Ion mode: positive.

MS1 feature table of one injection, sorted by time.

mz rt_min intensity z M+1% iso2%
431.916 17.60 1.9e1 - - -
802.765 17.61 5.7e1 - - -
691.679 17.61 3.8e1 - - -
533.464 17.61 3.1e1 - - -
186.144 17.61 2.7e1 - - -
515.418 17.61 1.8e1 - - -
659.595 17.61 6.0e1 - - -
447.897 17.61 3.9e1 - - -
558.474 17.61 3.8e1 - - -
809.841 17.61 3.4e1 - - -
991.783 17.61 2.1e1 - - -
514.531 17.61 2.1e1 - - -
476.402 17.61 1.3e1 - - -
157.079 17.62 5.4e1 - - -
549.503 17.62 4.8e1 - - -
635.857 17.62 2.4e1 - - -
605.553 17.63 6.5e1 3 55 -
1006.748 17.63 3.9e1 - - -
945.807 17.63 3.2e1 - - -
242.916 17.63 2.5e1 - - -
1246.722 17.64 5.5e1 - - -
716.678 17.64 4.3e1 - - -
496.466 17.64 3.9e1 - - -
907.788 17.64 2.9e1 - - -
955.734 17.64 1.5e1 - - -
1042.775 17.65 6.6e1 - - -
734.770 17.65 6.4e1 - - -
1178.756 17.65 5.8e1 - - -
673.874 17.65 4.4e1 - - -
741.861 17.65 4.4e1 - - -
1314.699 17.65 4.4e1 - - -
506.464 17.65 4.1e1 - - -
877.815 17.65 3.6e1 - - -
736.635 17.65 2.7e1 - - -
143.065 17.65 2.5e1 - - -
690.666 17.66 6.1e1 - - -
870.748 17.66 4.3e1 - - -
413.256 17.66 4.2e1 - - -
703.665 17.66 3.5e1 - - -
687.641 17.66 3.5e1 - - -
482.460 17.66 2.8e1 - - -
1450.703 17.66 2.1e1 - - -
429.296 17.66 1.9e1 - - -
468.441 17.66 1.8e1 - - -
600.536 17.67 6.4e1 - - -
685.430 17.67 5.7e1 - - -
938.732 17.67 4.7e1 - - -
728.677 17.67 3.6e1 - - -
1210.688 17.67 3.2e1 - - -
740.692 17.67 3.0e1 - - -
722.594 17.67 3.0e1 - - -
484.468 17.67 2.9e1 - - -
507.441 17.67 2.5e1 - - -
491.427 17.67 2.0e1 - - -
469.916 17.67 5.0e1 - - -
839.807 17.67 3.2e1 - - -
571.470 17.67 2.8e1 - - -
666.815 17.67 2.4e1 - - -
530.831 17.67 2.2e1 - - -
1149.764 17.67 2.0e1 - - -
565.527 17.68 6.5e1 - - -
802.778 17.68 6.1e1 - - -
586.521 17.68 5.3e1 - - -
685.615 17.68 4.3e1 - - -
855.796 17.68 2.8e1 - - -
1081.770 17.68 2.5e1 - - -
905.760 17.68 2.0e1 - - -
631.576 17.69 6.8e1 - - -
700.649 17.69 5.7e1 - - -
694.681 17.69 5.5e1 - - -
689.637 17.69 4.7e1 - - -
494.453 17.69 3.4e1 - - -
401.929 17.69 3.2e1 - - -
635.868 17.69 2.9e1 - - -
583.863 17.69 2.7e1 - - -
743.692 17.69 2.3e1 - - -
991.797 17.69 1.9e1 - - -
531.386 17.69 1.6e1 - - -
526.526 17.70 6.3e1 - - -
641.563 17.70 4.9e1 - - -
549.493 17.70 4.9e1 - - -
532.479 17.70 3.9e1 - - -
539.513 17.70 3.8e1 - - -
729.673 17.70 2.9e1 - - -
645.591 17.71 6.6e1 - - -
532.468 17.71 5.0e1 - - -
573.492 17.71 4.5e1 - - -
546.492 17.72 6.0e1 - - -
696.641 17.72 5.9e1 - - -
669.596 17.72 5.4e1 - - -
157.081 17.72 4.4e1 - - -
523.482 17.72 4.1e1 - - -
482.451 17.72 3.3e1 - - -
520.475 17.72 6.4e1 - - -
656.584 17.72 6.1e1 - - -
535.493 17.72 4.2e1 - - -
555.556 17.72 4.0e1 - - -
519.454 17.72 2.9e1 - - -
614.553 17.73 6.7e1 - - -
617.567 17.73 6.3e1 - - -
655.577 17.73 5.1e1 - - -
627.540 17.73 4.4e1 - - -
558.482 17.73 4.2e1 - - -
495.456 17.73 2.7e1 - - -
763.497 17.73 2.5e1 - - -
721.732 17.73 2.1e1 - - -
704.676 17.74 6.6e1 - - -
670.602 17.74 6.4e1 - - -
551.513 17.74 6.2e1 - - -
561.495 17.74 5.1e1 - - -
556.561 17.74 5.0e1 - - -
537.897 17.74 4.4e1 - - -
508.474 17.75 5.6e1 - - -
625.625 17.75 4.8e1 - - -
728.675 17.75 4.5e1 - - -
705.666 17.75 4.5e1 - - -
744.711 17.75 4.1e1 - - -
535.479 17.75 4.0e1 - - -
605.896 17.75 3.5e1 - - -
598.506 17.75 3.2e1 - - -
511.487 17.75 3.0e1 - - -
490.427 17.75 2.5e1 - - -
603.550 17.76 6.8e1 - - -
628.561 17.76 6.5e1 - - -
673.619 17.76 5.9e1 - - -
714.656 17.76 5.4e1 - - -
684.611 17.76 4.8e1 - - -
528.525 17.76 4.3e1 - - -
498.491 17.76 3.8e1 - - -
521.465 17.76 3.4e1 - - -
494.462 17.76 3.4e1 - - -
492.446 17.76 3.1e1 - - -
504.445 17.76 2.6e1 - - -
243.936 17.76 2.2e1 - - -
614.542 17.77 6.8e1 - - -
721.574 17.77 6.0e1 - - -
601.529 17.77 5.9e1 - - -
512.503 17.77 5.5e1 - - -
549.501 17.77 5.3e1 - - -
598.595 17.77 5.1e1 - - -
496.480 17.77 3.9e1 - - -
544.474 17.77 3.3e1 - - -
421.314 17.77 3.1e1 - - -
486.485 17.77 3.0e1 - - -
534.489 17.77 6.4e1 - - -
546.486 17.77 5.0e1 - - -
599.521 17.77 5.0e1 - - -
587.512 17.77 4.7e1 - - -
542.540 17.78 4.4e1 - - -
547.479 17.78 4.1e1 - - -
105.951 17.78 3.9e1 - - -
683.603 17.78 3.4e1 - - -
192.975 17.82 5.0e1 - - -
178.988 17.82 3.3e1 - - -
566.699 17.82 3.2e1 - - -
183.961 17.83 6.7e1 - - -
462.810 17.83 5.9e1 - - -
139.923 17.83 4.1e1 - - -
259.871 17.83 5.6e1 - - -
420.779 17.83 4.8e1 - - -
399.799 17.83 3.5e1 - - -
165.982 17.84 6.5e1 - - -
239.883 17.84 6.0e1 - - -
286.881 17.84 4.5e1 - - -
479.701 17.84 2.7e1 - - -
425.764 17.85 3.3e1 - - -
259.878 17.86 5.7e1 - - -
245.859 17.86 3.3e1 - - -
145.929 17.87 5.6e1 - - -
110.518 17.87 3.5e1 - - -
446.696 17.87 2.8e1 - - -
588.612 17.87 1.4e1 - - -
122.963 17.87 1.2e1 - - -
346.782 17.88 1.6e1 - - -
133.924 17.88 6.6e1 - - -
293.850 17.88 6.0e1 - - -
174.950 17.88 4.6e1 - - -
341.810 17.88 3.5e1 - - -
410.753 17.88 2.3e1 - - -
139.918 17.88 2.0e1 - - -
294.852 17.89 4.0e1 - - -
253.902 17.89 3.7e1 - - -
365.777 17.89 1.6e1 - - -
320.865 17.90 6.7e1 - - -
201.974 17.91 5.7e1 - - -
262.854 17.91 4.5e1 - - -
453.775 17.91 4.2e1 - - -
129.955 17.91 3.0e1 - - -
460.743 17.91 1.3e1 - - -
493.697 17.91 1.1e1 - - -
112.955 17.92 6.5e1 - - -
246.858 17.92 6.0e1 - - -
126.958 17.92 3.2e1 - - -
117.932 17.92 2.9e1 - - -
276.889 17.92 2.5e1 - - -
363.783 17.92 2.4e1 - - -
243.876 17.92 2.3e1 - - -
426.757 17.92 1.8e1 - - -
508.700 17.92 1.5e1 - - -
110.516 17.93 4.3e1 - - -
140.955 17.93 3.1e1 - - -
142.961 17.94 6.6e1 - - -
115.967 17.94 2.8e1 - - -
127.453 17.94 1.8e1 - - -
422.770 17.94 1.3e1 - - -
171.988 17.94 6.7e1 - - -
109.018 17.94 1.5e1 - - -
455.757 17.95 3.2e1 - - -
350.862 17.95 3.1e1 - - -
206.425 17.95 1.7e1 - - -
533.653 17.95 1.1e1 - - -
134.473 17.96 1.9e1 - - -
250.389 17.96 1.0e1 - - -
269.898 17.96 9.1e0 - - -
235.942 17.97 2.3e1 - - -
308.847 17.97 1.6e1 - - -
203.390 17.97 9.1e0 - - -
147.964 17.98 6.3e1 - - -
185.956 17.98 4.6e1 - - -
249.379 17.98 3.3e1 - - -
699.599 17.98 3.0e1 - - -
412.749 17.98 2.2e1 - - -
351.865 17.98 2.1e1 - - -
420.772 17.98 1.5e1 - - -
238.937 17.98 1.4e1 - - -
338.831 17.99 5.8e1 - - -
112.957 17.99 5.2e1 - - -
386.828 17.99 4.8e1 - - -
165.442 17.99 4.5e1 - - -
144.977 17.99 3.9e1 - - -
112.011 17.99 3.5e1 - - -
133.966 17.99 3.1e1 - - -
146.974 17.99 2.9e1 - - -
607.645 17.99 2.6e1 - - -
503.731 17.99 2.5e1 - - -
340.826 17.99 1.8e1 - - -
652.627 17.99 1.8e1 - - -
153.944 17.99 1.6e1 - - -
507.723 17.99 1.2e1 - - -
309.841 17.99 2.6e1 - - -
127.963 17.99 1.6e1 - - -
195.911 18.00 1.5e1 - - -
165.446 18.01 4.8e1 - - -
303.878 18.01 3.2e1 - - -
410.759 18.01 2.7e1 - - -
388.813 18.01 1.0e1 - - -
142.963 18.02 6.6e1 - - -
414.736 18.02 5.8e1 - - -
386.818 18.02 4.2e1 - - -
103.956 18.02 1.6e1 - - -
241.884 18.03 3.5e1 - - -
125.465 18.03 3.0e1 - - -
191.926 18.03 1.7e1 - - -
287.880 18.04 3.7e1 - - -
335.860 18.04 1.5e1 - - -
617.643 18.04 8.1e0 - - -
223.905 18.05 2.4e1 - - -
503.749 18.05 1.7e1 - - -
117.930 18.05 1.7e1 - - -
172.957 18.05 1.3e1 - - -
514.209 18.05 8.1e0 - - -
508.720 18.05 1.6e1 - - -
152.987 18.05 1.4e1 - - -
105.959 18.05 9.0e0 - - -
149.949 18.06 3.2e1 - - -
415.734 18.07 2.1e1 - - -
136.456 18.07 1.4e1 - - -
648.624 18.07 1.0e1 - - -
293.840 18.08 5.6e1 - - -
169.975 18.08 3.3e1 - - -
171.989 18.09 5.0e1 - - -
457.722 18.09 1.3e1 - - -
477.731 18.09 9.1e0 - - -
236.941 18.10 2.3e1 - - -
507.707 18.10 9.1e0 - - -
644.621 18.10 8.1e0 - - -
513.697 18.12 8.1e0 - - -
124.951 18.13 1.0e1 - - -
139.959 18.14 6.1e1 - - -
408.777 18.14 3.4e1 - - -
105.956 18.14 1.1e1 - - -
304.878 18.15 2.0e1 - - -
117.963 18.15 1.3e1 - - -
509.722 18.15 1.3e1 - - -
684.566 18.15 8.1e0 - - -
363.785 18.16 2.7e1 - - -
140.951 18.16 1.7e1 - - -
453.767 18.16 1.7e1 - - -
100.507 18.16 1.7e1 - - -
109.021 18.16 1.0e1 - - -
263.858 18.17 3.3e1 - - -
144.932 18.18 1.9e1 - - -
125.468 18.18 1.2e1 - - -
241.383 18.18 1.1e1 - - -
146.931 18.19 1.6e1 - - -
420.764 18.20 9.1e0 - - -
114.964 18.21 5.3e1 - - -
287.884 18.21 4.6e1 - - -
143.957 18.21 4.4e1 - - -
103.956 18.21 8.1e0 - - -
101.963 18.21 8.1e0 - - -
259.875 18.21 3.0e1 - - -
111.016 18.22 3.1e1 - - -
275.890 18.22 2.5e1 - - -
149.950 18.23 1.9e1 - - -
336.841 18.24 2.1e1 - - -
276.888 18.24 2.0e1 - - -
144.987 18.24 1.3e1 - - -
153.940 18.24 1.2e1 - - -
171.991 18.26 9.1e0 - - -
140.992 18.27 1.3e1 - - -
139.964 18.29 5.4e1 - - -
112.952 18.29 2.7e1 - - -
118.943 18.29 1.8e1 - - -
156.960 18.30 1.3e1 - - -
304.876 18.31 1.6e1 - - -
165.437 18.31 1.0e1 - - -
131.924 18.31 9.5e0 - - -
230.882 18.31 9.1e0 - - -
108.960 18.32 1.1e1 - - -
241.879 18.32 1.8e1 - - -
135.942 18.33 1.6e1 - - -
126.973 18.33 1.5e1 - - -
100.928 18.33 1.5e1 - - -
149.955 18.34 9.8e0 - - -
143.957 18.35 4.0e1 - - -
140.949 18.37 9.9e0 - - -
310.846 18.38 2.9e1 - - -
305.898 18.38 1.7e1 - - -
112.957 18.39 2.0e1 - - -
159.964 18.41 4.2e1 - - -
140.994 18.41 1.0e1 - - -
153.944 18.41 1.0e1 - - -
142.957 18.42 4.4e1 - - -
408.775 18.42 1.8e1 - - -
193.918 18.43 4.8e1 - - -
293.838 18.44 1.6e1 - - -
235.867 18.44 1.4e1 - - -
100.505 18.44 9.1e0 - - -
276.883 18.44 8.5e0 - - -
118.940 18.46 3.1e1 - - -
186.949 18.47 4.1e1 - - -
145.929 18.48 3.3e1 - - -
110.015 18.48 9.1e0 - - -
415.732 18.49 9.1e0 - - -
111.981 18.50 8.3e0 - - -
258.882 18.51 5.7e1 - - -
135.942 18.51 2.3e1 - - -
100.927 18.51 1.4e1 - - -
143.954 18.52 3.0e1 - - -
163.939 18.52 1.5e1 - - -
146.933 18.53 1.8e1 - - -
263.858 18.54 2.2e1 - - -
146.939 18.55 2.3e1 - - -
234.942 18.55 1.7e1 - - -
236.932 18.56 1.0e1 - - -
143.957 18.58 4.1e1 - - -
186.952 18.58 3.5e1 - - -
408.770 18.59 1.0e1 - - -
246.856 18.60 2.6e1 - - -
159.965 18.61 3.1e1 - - -
112.951 18.61 9.2e0 - - -
163.938 18.62 1.7e1 - - -
117.932 18.64 3.8e1 - - -
142.960 18.64 3.0e1 - - -
117.935 18.65 3.7e1 - - -
263.861 18.65 2.0e1 - - -
135.939 18.65 2.0e1 - - -
139.963 18.65 3.3e1 - - -
159.958 18.66 2.8e1 - - -
258.879 18.67 3.6e1 - - -
111.966 18.67 1.2e1 - - -
145.927 18.68 4.3e1 - - -
135.944 18.70 2.6e1 - - -
143.954 18.71 3.6e1 - - -
126.959 18.71 1.0e1 - - -
156.963 18.71 1.0e1 - - -
414.738 18.72 1.7e1 - - -
163.941 18.72 1.3e1 - - -
234.940 18.72 1.2e1 - - -
184.979 18.73 8.1e0 - - -
186.949 18.74 2.9e1 - - -
159.964 18.74 2.4e1 - - -
112.952 18.75 9.1e0 - - -
130.964 18.76 5.0e1 - - -
258.876 18.77 3.4e1 - - -
135.941 18.78 1.9e1 - - -
114.971 18.78 1.5e1 - - -
111.970 18.79 8.7e0 - - -
100.929 18.81 1.4e1 - - -
241.877 18.82 1.0e1 - - -
163.936 18.82 1.8e1 - - -
107.948 18.83 2.0e1 - - -
140.994 18.84 8.1e0 - - -
281.042 18.84 8.1e0 - - -
139.964 18.86 2.0e1 - - -
159.963 18.87 1.9e1 - - -
143.957 18.87 3.4e1 - - -
246.860 18.87 1.6e1 - - -
262.861 18.88 9.9e0 - - -
